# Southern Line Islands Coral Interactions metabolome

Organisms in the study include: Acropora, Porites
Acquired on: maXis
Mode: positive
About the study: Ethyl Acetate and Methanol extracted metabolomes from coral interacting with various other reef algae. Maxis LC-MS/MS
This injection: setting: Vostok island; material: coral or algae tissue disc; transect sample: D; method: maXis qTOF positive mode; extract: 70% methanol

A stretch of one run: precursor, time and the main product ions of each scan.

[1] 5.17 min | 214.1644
51.081 / 344
107.086 / 312
129.070 / 359
131.086 / 367
132.081 / 289
133.929 / 297
135.012 / 258
142.074 / 312
145.079 / 305
149.045 / 328
149.132 / 352
156.077 / 250
156.959 / 258
166.865 / 359
170.096 / 281
171.105 / 1000
172.115 / 78
174.973 / 289
180.011 / 258
181.845 / 398
197.085 / 289
209.133 / 258
214.162 / 328

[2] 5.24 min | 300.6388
119.082 / 448
128.077 / 321
135.055 / 291
142.125 / 1000
149.020 / 366
180.086 / 328
184.120 / 321
194.079 / 425
197.103 / 478
198.933 / 336
201.169 / 343
202.144 / 545
211.107 / 313
211.135 / 299
226.122 / 366
226.164 / 343
231.138 / 313
235.129 / 396
241.114 / 358
244.121 / 381
244.227 / 328
251.910 / 336
253.187 / 321
257.150 / 299
298.366 / 299

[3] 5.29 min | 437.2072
114.963 / 697
130.051 / 1000
138.955 / 678
167.091 / 697
176.149 / 697
188.914 / 535
193.046 / 750
196.911 / 732
197.121 / 768
197.160 / 786
202.081 / 661
266.196 / 607
277.007 / 786
277.140 / 535
280.273 / 643
287.024 / 625
299.856 / 589
303.127 / 732
304.111 / 714
305.021 / 607
312.200 / 625
321.142 / 678
323.164 / 589
326.824 / 786
335.061 / 554
339.216 / 768
354.090 / 697
362.979 / 875
364.844 / 643
366.873 / 571
375.898 / 732
389.188 / 625
390.044 / 803
397.410 / 571
408.026 / 750
435.142 / 697

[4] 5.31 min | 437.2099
114.101 / 714
127.041 / 603
130.049 / 619
130.064 / 524
171.116 / 651
179.125 / 730
186.126 / 841
193.082 / 714
198.078 / 524
203.076 / 905
208.084 / 921
214.133 / 587
219.087 / 825
229.085 / 635
242.024 / 666
247.175 / 746
250.926 / 841
262.269 / 635
266.171 / 619
280.280 / 524
301.064 / 571
303.122 / 1000
303.871 / 666
312.203 / 682
315.128 / 825
334.256 / 619
339.840 / 714
341.864 / 619
342.829 / 651
344.977 / 540
345.203 / 587
348.825 / 571
361.999 / 540
383.220 / 556
395.235 / 571
414.671 / 682

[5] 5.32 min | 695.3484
129.095 / 800
173.135 / 578
177.106 / 711
189.079 / 711
206.905 / 667
246.866 / 578
302.239 / 800
335.177 / 755
359.976 / 133
408.155 / 533
437.203 / 755
442.216 / 978
446.786 / 889
453.174 / 733
454.777 / 733
458.869 / 911
477.986 / 711
522.058 / 822
527.242 / 822
528.248 / 689
550.424 / 645
551.106 / 667
552.205 / 711
552.804 / 755
554.935 / 711
578.023 / 1000
582.477 / 755
584.688 / 578
584.905 / 711
618.165 / 822
620.185 / 844
636.585 / 133
650.221 / 511
666.059 / 533
683.056 / 133

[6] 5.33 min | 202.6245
97.933 / 390
108.958 / 276
110.974 / 1000
119.023 / 276
122.982 / 562
123.950 / 371
127.009 / 314
128.986 / 333
130.947 / 276
131.967 / 371
134.940 / 467
136.931 / 295
138.964 / 495
141.958 / 324
173.103 / 438
183.068 / 914
201.078 / 495

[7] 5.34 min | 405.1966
52.910 / 214
95.073 / 175
105.052 / 201
126.026 / 171
181.129 / 188
183.060 / 162
209.133 / 167
221.216 / 222
235.060 / 188
262.251 / 406
263.266 / 188
264.242 / 184
266.973 / 171
267.123 / 175
282.172 / 162
286.203 / 363
286.232 / 162
294.180 / 197
302.863 / 188
304.153 / 167
306.141 / 397
314.066 / 197
322.931 / 171
327.188 / 205
332.028 / 184
335.396 / 231
336.162 / 167
345.051 / 192
345.155 / 205
350.035 / 1000
353.899 / 192
363.246 / 179
367.186 / 192
368.049 / 269
403.233 / 175
405.202 / 214

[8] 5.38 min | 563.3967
122.100 / 532
175.131 / 758
185.142 / 516
191.051 / 597
225.081 / 758
227.122 / 742
280.197 / 629
298.191 / 710
299.047 / 516
302.755 / 516
322.098 / 1000
331.138 / 694
334.231 / 952
337.181 / 677
347.904 / 613
348.175 / 516
357.962 / 726
363.143 / 516
363.283 / 548
372.860 / 548
401.328 / 532
402.992 / 613
414.039 / 629
424.012 / 629
424.443 / 645
424.947 / 677
427.948 / 597
433.499 / 694
434.183 / 581
437.816 / 710
439.007 / 677
442.894 / 774
449.828 / 726
455.082 / 742
455.889 / 613
480.072 / 581

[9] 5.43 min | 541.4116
94.066 / 318
107.082 / 224
115.077 / 179
121.098 / 179
132.097 / 229
133.099 / 244
135.053 / 169
135.116 / 244
147.117 / 199
236.140 / 184
244.887 / 229
245.140 / 194
262.254 / 1000
262.795 / 169
265.204 / 174
274.137 / 303
277.167 / 179
311.180 / 159
332.854 / 179
338.879 / 179
365.240 / 179
368.878 / 224
377.239 / 239
382.951 / 184
386.474 / 313
390.915 / 259
394.832 / 219
398.801 / 204
402.925 / 234
413.655 / 214
428.842 / 174
439.192 / 234
450.463 / 194
467.036 / 224
512.323 / 224
539.317 / 204

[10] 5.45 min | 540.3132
94.065 / 434
145.043 / 434
145.103 / 354
148.047 / 336
159.113 / 319
174.867 / 301
235.125 / 354
236.152 / 345
241.835 / 381
250.176 / 354
260.239 / 319
261.039 / 354
262.253 / 1000
263.159 / 389
280.271 / 442
281.257 / 389
282.269 / 274
292.901 / 301
293.037 / 310
302.866 / 389
311.155 / 327
335.181 / 274
343.120 / 381
355.222 / 283
356.901 / 363
415.218 / 292
426.253 / 398
442.982 / 319
443.024 / 469
447.939 / 327
452.411 / 336
457.246 / 336
463.254 / 363
471.053 / 319
537.589 / 283
537.852 / 345

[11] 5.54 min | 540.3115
104.106 / 300
109.102 / 287
116.048 / 273
121.102 / 240
133.083 / 267
140.138 / 220
158.090 / 300
159.080 / 353
191.084 / 347
213.045 / 227
215.157 / 273
225.105 / 307
243.935 / 213
252.169 / 240
262.251 / 1000
263.253 / 646
269.865 / 260
275.092 / 407
287.159 / 273
290.932 / 313
293.163 / 227
298.940 / 273
298.985 / 227
305.125 / 293
339.110 / 307
340.901 / 220
347.176 / 227
355.850 / 240
367.129 / 340
424.480 / 333
437.162 / 273
443.091 / 327
454.938 / 233
473.267 / 313
494.217 / 273
537.450 / 253

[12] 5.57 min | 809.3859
96.075 / 138
135.002 / 144
154.183 / 135
157.064 / 129
245.220 / 123
262.252 / 238
263.260 / 202
270.078 / 150
280.269 / 349
281.273 / 120
298.277 / 199
332.035 / 132
350.040 / 1000
351.042 / 185
352.044 / 164
367.976 / 173
368.047 / 566
395.175 / 147
437.181 / 120
447.042 / 138
496.046 / 111
512.029 / 152
512.091 / 730
513.096 / 279
523.287 / 117
530.103 / 563
531.117 / 117
532.083 / 117
541.986 / 114
579.986 / 129
629.300 / 179
632.879 / 158
647.305 / 317
666.326 / 141
677.921 / 111
791.342 / 167

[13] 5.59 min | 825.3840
218.922 / 114
262.252 / 222
270.075 / 111
277.269 / 125
280.264 / 202
281.262 / 122
298.272 / 114
322.997 / 134
366.032 / 1000
367.041 / 188
384.047 / 265
386.061 / 111
398.411 / 105
406.420 / 120
431.496 / 114
437.208 / 111
522.286 / 125
528.081 / 407
529.085 / 148
546.103 / 276
547.161 / 128
548.092 / 117
584.260 / 120
602.250 / 111
603.232 / 108
645.251 / 105
645.296 / 217
664.311 / 128
665.310 / 134
669.655 / 151
695.314 / 105
733.281 / 140
746.286 / 114
764.300 / 177
765.326 / 117
789.336 / 137

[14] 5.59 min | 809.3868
129.081 / 122
181.048 / 88
215.064 / 119
237.095 / 94
281.277 / 157
294.282 / 125
303.261 / 107
350.040 / 1000
351.036 / 119
351.044 / 100
351.057 / 210
357.217 / 107
365.198 / 107
368.051 / 198
399.110 / 94
412.934 / 110
437.193 / 97
482.513 / 154
482.999 / 125
494.095 / 116
510.999 / 103
512.097 / 179
512.178 / 169
512.422 / 119
513.098 / 110
514.088 / 116
515.079 / 88
519.152 / 100
530.093 / 207
530.176 / 100
623.799 / 107
629.291 / 91
631.288 / 107
647.324 / 201
677.330 / 135
792.330 / 110

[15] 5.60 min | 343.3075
87.932 / 183
109.099 / 131
118.943 / 112
120.088 / 191
123.110 / 143
134.109 / 159
135.053 / 187
139.072 / 159
140.006 / 191
141.027 / 163
147.114 / 48
152.073 / 167
155.087 / 68
161.138 / 187
168.949 / 171
183.173 / 159
186.961 / 187
204.952 / 199
208.044 / 124
219.113 / 239
220.090 / 116
229.094 / 219
231.102 / 124
240.233 / 1000
241.231 / 163
245.099 / 155
246.925 / 175
250.951 / 80
261.953 / 159
265.969 / 139
283.026 / 159
293.139 / 120
312.157 / 131
327.212 / 167
338.861 / 131
341.327 / 151

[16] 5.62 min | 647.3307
99.043 / 106
126.035 / 125
132.058 / 160
235.134 / 173
262.249 / 247
263.258 / 260
264.245 / 122
275.155 / 147
290.243 / 144
293.998 / 119
298.214 / 125
350.039 / 570
351.279 / 119
352.230 / 115
367.983 / 112
368.053 / 1000
368.208 / 167
369.050 / 112
370.042 / 135
395.001 / 112
430.049 / 115
437.177 / 199
437.205 / 183
438.177 / 135
454.106 / 119
507.185 / 147
525.246 / 135
566.225 / 109
569.778 / 125
572.094 / 122
587.284 / 138
588.283 / 112
603.260 / 115
612.289 / 109
629.313 / 125
647.330 / 131

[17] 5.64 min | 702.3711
94.061 / 64
107.087 / 44
108.062 / 64
119.084 / 43
122.098 / 47
123.081 / 48
132.140 / 60
163.132 / 62
220.216 / 50
221.183 / 47
243.024 / 43
245.221 / 130
253.248 / 44
261.035 / 170
262.043 / 73
262.251 / 1000
262.320 / 46
263.049 / 45
263.253 / 272
269.175 / 42
275.118 / 53
280.262 / 287
281.266 / 90
391.275 / 51
418.497 / 58
423.098 / 43
424.282 / 43
437.199 / 82
444.021 / 46
476.828 / 46
509.653 / 64
522.284 / 74
540.299 / 74
597.943 / 49
698.362 / 46
699.372 / 45

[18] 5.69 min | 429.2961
91.050 / 607
91.065 / 1000
95.082 / 656
109.926 / 968
136.917 / 721
144.057 / 574
159.113 / 590
160.041 / 1000
175.036 / 820
176.003 / 885
179.144 / 705
182.998 / 656
183.979 / 623
210.084 / 771
210.965 / 869
212.120 / 656
219.098 / 557
224.070 / 623
235.040 / 639
239.969 / 771
265.003 / 590
274.109 / 852
276.183 / 754
294.878 / 705
299.154 / 721
320.258 / 705
329.242 / 541
334.776 / 607
338.227 / 902
347.195 / 623
355.124 / 705
357.092 / 623
361.283 / 607
370.171 / 771
383.211 / 574
388.238 / 688

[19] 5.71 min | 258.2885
107.090 / 524
112.001 / 571
121.100 / 698
142.015 / 460
147.107 / 1000
154.936 / 683
167.030 / 318
193.096 / 540
197.135 / 635
207.897 / 397
208.141 / 524
216.945 / 841
232.229 / 730
233.915 / 540
234.936 / 556
236.951 / 667
241.179 / 651

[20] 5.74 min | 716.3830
108.081 / 151
109.028 / 188
114.092 / 180
117.086 / 151
119.082 / 146
163.146 / 146
186.994 / 151
221.219 / 180
225.072 / 167
233.222 / 301
259.241 / 222
261.038 / 661
262.039 / 146
262.060 / 209
265.253 / 172
276.267 / 1000
276.316 / 193
277.263 / 460
278.278 / 280
294.279 / 481
295.285 / 213
312.282 / 180
371.943 / 209
410.265 / 155
414.266 / 159
422.907 / 222
433.243 / 205
452.458 / 205
475.236 / 151
501.978 / 180
535.648 / 163
536.298 / 151
608.907 / 155
645.677 / 151
654.278 / 172
678.938 / 188

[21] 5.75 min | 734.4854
175.138 / 105
223.132 / 105
226.957 / 88
271.201 / 114
277.262 / 134
299.281 / 120
308.153 / 114
315.156 / 134
321.276 / 120
322.273 / 94
379.150 / 120
427.049 / 162
433.147 / 105
437.191 / 1000
438.199 / 265
439.201 / 88
445.064 / 217
446.070 / 97
450.347 / 137
451.040 / 120
455.222 / 131
456.948 / 111
461.845 / 114
494.159 / 131
501.255 / 108
535.850 / 85
601.478 / 94
601.795 / 80
618.985 / 100
623.888 / 77
658.728 / 91
659.167 / 80
673.956 / 94
676.920 / 94
695.381 / 131
697.913 / 88

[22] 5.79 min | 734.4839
90.972 / 110
235.977 / 120
251.149 / 113
276.269 / 101
277.070 / 154
283.112 / 94
283.169 / 101
288.922 / 113
313.177 / 113
347.117 / 176
348.951 / 135
355.120 / 126
387.176 / 101
393.164 / 85
420.809 / 88
435.511 / 91
436.267 / 182
436.775 / 91
437.193 / 1000
437.861 / 148
438.196 / 415
439.202 / 104
440.221 / 82
441.128 / 135
445.085 / 245
447.076 / 94
521.162 / 123
527.104 / 94
535.803 / 104
537.316 / 88
564.119 / 135
566.689 / 97
570.871 / 91
573.189 / 110
601.975 / 138
629.236 / 82

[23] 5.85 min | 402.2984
63.997 / 95
111.081 / 100
116.070 / 107
136.938 / 89
147.030 / 91
158.119 / 134
160.009 / 93
161.133 / 93
174.075 / 752
174.111 / 139
175.080 / 132
176.083 / 116
187.013 / 100
190.131 / 89
225.016 / 127
229.833 / 132
230.138 / 1000
231.140 / 311
232.141 / 100
233.095 / 93
243.128 / 100
252.161 / 93
263.202 / 93
286.202 / 938
287.201 / 134
287.222 / 220
288.211 / 116
290.164 / 175
293.068 / 91
300.882 / 114
304.858 / 102
305.018 / 116
313.143 / 91
333.206 / 111
336.170 / 175
342.264 / 409

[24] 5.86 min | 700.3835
61.891 / 128
115.070 / 120
119.084 / 142
121.104 / 134
124.139 / 98
144.136 / 98
161.136 / 95
173.132 / 117
187.105 / 98
223.204 / 106
249.195 / 168
279.182 / 106
280.234 / 123
284.297 / 120
286.223 / 112
293.218 / 126
325.243 / 126
345.163 / 106
365.108 / 103
388.224 / 120
400.978 / 117
401.006 / 109
405.230 / 103
406.160 / 117
437.196 / 360
454.167 / 114
504.917 / 103
507.214 / 142
526.969 / 103
536.299 / 123
593.273 / 112
618.290 / 126
622.777 / 114
696.333 / 207
697.337 / 1000
698.339 / 427

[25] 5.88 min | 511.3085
117.067 / 547
121.098 / 577
131.084 / 825
135.115 / 358
147.028 / 372
159.119 / 817
161.131 / 569
163.149 / 387
169.061 / 372
172.101 / 350
172.886 / 540
173.093 / 394
175.107 / 365
175.146 / 1000
205.021 / 460
213.167 / 737
215.017 / 474
215.178 / 657
216.081 / 423
228.064 / 803
239.179 / 649
240.188 / 591
253.198 / 358
257.189 / 635
275.204 / 584
277.120 / 380
287.028 / 365
288.145 / 380
303.102 / 416
313.137 / 380
317.125 / 380
356.149 / 358
356.657 / 416
357.157 / 445
398.280 / 372
509.341 / 657

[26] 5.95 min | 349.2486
91.054 / 436
107.085 / 346
111.076 / 338
119.087 / 631
121.101 / 646
125.001 / 338
130.078 / 421
137.096 / 361
139.110 / 323
143.022 / 564
147.020 / 338
147.117 / 774
152.016 / 323
155.015 / 444
159.026 / 414
159.117 / 571
161.130 / 579
163.107 / 384
171.014 / 331
171.115 / 474
173.127 / 474
175.052 / 481
175.153 / 669
179.141 / 323
185.134 / 1000
187.007 / 368
187.045 / 564
199.148 / 722
212.047 / 489
213.171 / 361
215.180 / 895
229.190 / 331
237.144 / 353
296.893 / 384
299.183 / 353
314.125 / 406

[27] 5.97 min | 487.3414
98.031 / 490
107.048 / 354
110.109 / 458
129.858 / 385
151.080 / 469
156.037 / 490
161.130 / 365
164.927 / 385
191.106 / 990
201.171 / 469
207.966 / 365
215.095 / 385
222.820 / 385
223.114 / 354
250.925 / 490
258.872 / 438
265.768 / 365
276.133 / 1000
287.132 / 427
293.057 / 365
296.159 / 396
309.227 / 344
312.934 / 469
322.177 / 385
332.874 / 458
358.172 / 375
374.229 / 354
381.060 / 448
403.252 / 365
411.830 / 354
415.932 / 490
428.891 / 417
431.822 / 396
445.209 / 354
446.874 / 490
467.151 / 396

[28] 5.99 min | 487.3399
135.113 / 750
139.110 / 731
149.018 / 885
171.069 / 942
177.003 / 808
179.077 / 827
183.062 / 750
193.023 / 789
204.103 / 923
209.018 / 808
241.071 / 942
241.275 / 1000
245.024 / 750
254.107 / 769
258.041 / 789
263.085 / 731
277.140 / 750
291.180 / 866
307.120 / 789
318.867 / 846
320.236 / 750
341.224 / 731
349.930 / 866
361.075 / 962
368.894 / 731
373.194 / 808
380.978 / 962
389.954 / 827
393.831 / 808
401.176 / 731
419.247 / 827
428.872 / 981
431.219 / 731
444.328 / 885
446.281 / 731
446.859 / 731

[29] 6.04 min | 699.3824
104.108 / 197
133.099 / 176
135.117 / 248
145.050 / 185
157.094 / 181
159.040 / 189
171.111 / 206
177.788 / 218
183.111 / 155
190.159 / 155
212.013 / 189
225.072 / 231
226.963 / 214
262.259 / 185
270.320 / 172
277.143 / 160
280.257 / 172
281.270 / 168
285.213 / 155
289.152 / 168
302.246 / 176
311.004 / 202
313.139 / 181
313.177 / 155
315.029 / 189
332.091 / 168
335.181 / 181
358.166 / 189
373.095 / 185
404.348 / 176
437.196 / 1000
538.300 / 172
569.807 / 172
682.011 / 256
697.318 / 244
697.361 / 252

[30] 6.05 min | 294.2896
94.016 / 865
98.956 / 541
101.020 / 487
104.104 / 514
105.069 / 554
107.048 / 797
108.081 / 446
110.982 / 419
122.105 / 459
123.085 / 527
125.001 / 406
133.103 / 608
135.078 / 676
136.940 / 676
140.107 / 527
147.117 / 446
149.091 / 635
157.100 / 473
160.134 / 514
163.011 / 487
168.024 / 514
170.053 / 689
175.186 / 459
179.146 / 1000
179.928 / 459
180.080 / 648
182.931 / 406
184.070 / 514
186.056 / 527
189.076 / 446
193.120 / 419
194.914 / 689
197.118 / 514
204.932 / 432
250.935 / 432
261.937 / 595

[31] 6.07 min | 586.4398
155.072 / 261
169.084 / 398
184.074 / 580
199.043 / 312
257.096 / 420
259.116 / 261
269.140 / 319
275.119 / 398
276.150 / 319
280.260 / 536
288.851 / 304
289.156 / 1000
289.200 / 290
290.165 / 304
293.054 / 283
293.181 / 275
315.157 / 283
317.362 / 283
320.184 / 290
320.254 / 362
321.210 / 304
321.246 / 283
333.162 / 326
351.925 / 283
362.131 / 362
387.240 / 341
388.290 / 290
394.195 / 326
424.095 / 283
425.173 / 283
437.189 / 478
438.193 / 333
439.218 / 312
471.511 / 377
488.834 / 290
530.960 / 283

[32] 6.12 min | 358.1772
105.077 / 288
107.085 / 275
133.105 / 262
137.101 / 294
143.006 / 288
147.026 / 638
148.135 / 337
149.015 / 363
151.139 / 250
156.036 / 725
158.995 / 344
170.990 / 288
178.014 / 269
181.118 / 300
183.041 / 306
193.073 / 369
193.154 / 319
205.118 / 288
217.018 / 288
219.054 / 275
220.057 / 275
227.050 / 319
228.059 / 975
229.069 / 350
235.061 / 312
243.100 / 331
243.212 / 262
259.123 / 288
268.116 / 319
277.134 / 1000
281.093 / 275
284.860 / 275
289.166 / 288
291.156 / 275
293.056 / 262
339.176 / 275

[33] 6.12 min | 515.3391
100.084 / 232
104.104 / 188
121.111 / 172
135.127 / 184
135.968 / 192
137.101 / 224
141.153 / 176
145.102 / 284
147.119 / 204
161.132 / 180
163.112 / 336
163.149 / 276
166.064 / 184
178.997 / 208
184.070 / 1000
193.173 / 200
197.124 / 200
208.115 / 200
213.165 / 204
240.089 / 200
241.074 / 240
241.179 / 204
243.206 / 556
253.207 / 212
259.201 / 208
261.222 / 340
275.063 / 180
275.132 / 180
301.061 / 200
303.102 / 240
323.128 / 204
349.238 / 176
368.186 / 184
451.836 / 180
465.141 / 204
512.340 / 364

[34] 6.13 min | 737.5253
108.041 / 224
158.958 / 200
175.026 / 162
193.104 / 143
213.944 / 181
261.149 / 257
263.179 / 143
323.211 / 176
324.163 / 181
347.251 / 171
351.175 / 181
370.164 / 314
407.239 / 157
419.174 / 186
431.199 / 186
437.193 / 1000
438.202 / 500
443.247 / 171
453.174 / 176
454.171 / 157
469.250 / 148
473.182 / 162
475.232 / 157
531.258 / 152
568.683 / 157
577.220 / 219
582.453 / 210
584.420 / 162
587.585 / 229
597.673 / 186
625.257 / 186
634.388 / 157
642.323 / 157
655.169 / 162
683.411 / 167
727.236 / 181

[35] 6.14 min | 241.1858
116.063 / 333
116.985 / 419
121.105 / 385
132.084 / 273
133.966 / 308
137.033 / 273
144.079 / 367
147.025 / 282
148.004 / 273
151.010 / 316
156.899 / 308
158.101 / 436
159.008 / 256
165.995 / 282
171.102 / 1000
172.107 / 325
183.084 / 222
184.109 / 385
192.880 / 231
199.937 / 521
201.002 / 342
221.048 / 256
223.017 / 376

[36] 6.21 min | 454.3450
99.982 / 214
104.108 / 1000
112.990 / 264
130.999 / 225
133.103 / 303
135.083 / 281
135.113 / 225
137.061 / 225
137.092 / 225
141.124 / 225
145.098 / 247
163.064 / 242
168.089 / 208
179.144 / 202
184.072 / 787
185.036 / 247
185.080 / 236
194.095 / 332
195.137 / 236
201.160 / 259
207.984 / 303
227.078 / 236
265.269 / 247
267.123 / 225
287.153 / 247
288.926 / 219
294.064 / 219
312.076 / 236
321.046 / 219
337.178 / 225
349.130 / 202
376.297 / 208
402.725 / 270
451.278 / 214
451.418 / 219
452.336 / 214

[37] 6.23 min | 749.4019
124.079 / 911
135.046 / 679
197.074 / 804
233.186 / 554
240.164 / 1000
282.280 / 554
301.140 / 518
317.171 / 500
330.056 / 554
337.094 / 589
342.218 / 625
349.275 / 608
370.252 / 696
371.191 / 786
403.213 / 679
403.257 / 554
406.220 / 750
412.259 / 732
423.210 / 714
436.871 / 696
437.188 / 661
439.075 / 571
454.345 / 554
457.094 / 929
458.993 / 964
468.336 / 661
506.747 / 732
524.828 / 679
527.243 / 661
571.329 / 625
581.781 / 768
658.250 / 608
669.954 / 964
691.217 / 589
731.342 / 571
747.269 / 714

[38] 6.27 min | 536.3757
104.106 / 1000
132.100 / 268
133.067 / 263
133.101 / 263
146.974 / 302
149.122 / 223
154.087 / 263
167.066 / 257
169.965 / 212
187.032 / 274
237.021 / 212
252.151 / 229
253.176 / 223
263.127 / 251
264.155 / 218
269.212 / 251
271.113 / 263
276.084 / 335
283.126 / 223
289.132 / 229
291.190 / 246
293.051 / 212
296.118 / 285
313.826 / 274
318.249 / 212
321.299 / 246
363.322 / 335
367.194 / 246
372.837 / 218
388.278 / 229
419.223 / 212
419.414 / 279
457.229 / 246
467.767 / 212
485.329 / 313
533.393 / 218

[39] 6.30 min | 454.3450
104.107 / 1000
105.071 / 229
123.116 / 229
124.998 / 277
125.059 / 253
135.120 / 211
140.044 / 229
148.082 / 199
158.993 / 247
166.064 / 259
168.071 / 229
171.106 / 289
184.073 / 879
201.126 / 265
249.164 / 265
257.233 / 241
259.219 / 289
262.253 / 223
282.159 / 253
283.063 / 229
312.259 / 217
322.013 / 289
332.810 / 331
347.047 / 211
357.823 / 211
357.958 / 283
367.179 / 235
369.000 / 361
371.148 / 211
374.796 / 259
402.304 / 247
425.050 / 253
433.719 / 265
451.285 / 241
452.183 / 217
452.226 / 241

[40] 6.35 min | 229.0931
121.104 / 277
123.080 / 482
126.964 / 366
131.949 / 375
134.951 / 357
135.009 / 438
144.916 / 268
145.953 / 259
151.038 / 1000
152.039 / 268
156.073 / 375
157.064 / 259
168.055 / 411
168.954 / 366
170.097 / 179
174.928 / 420
177.025 / 286
180.008 / 277
183.092 / 375
186.113 / 339
190.914 / 322
192.013 / 348
195.081 / 339
197.127 / 330
197.924 / 303
213.092 / 330
213.139 / 286
217.106 / 295
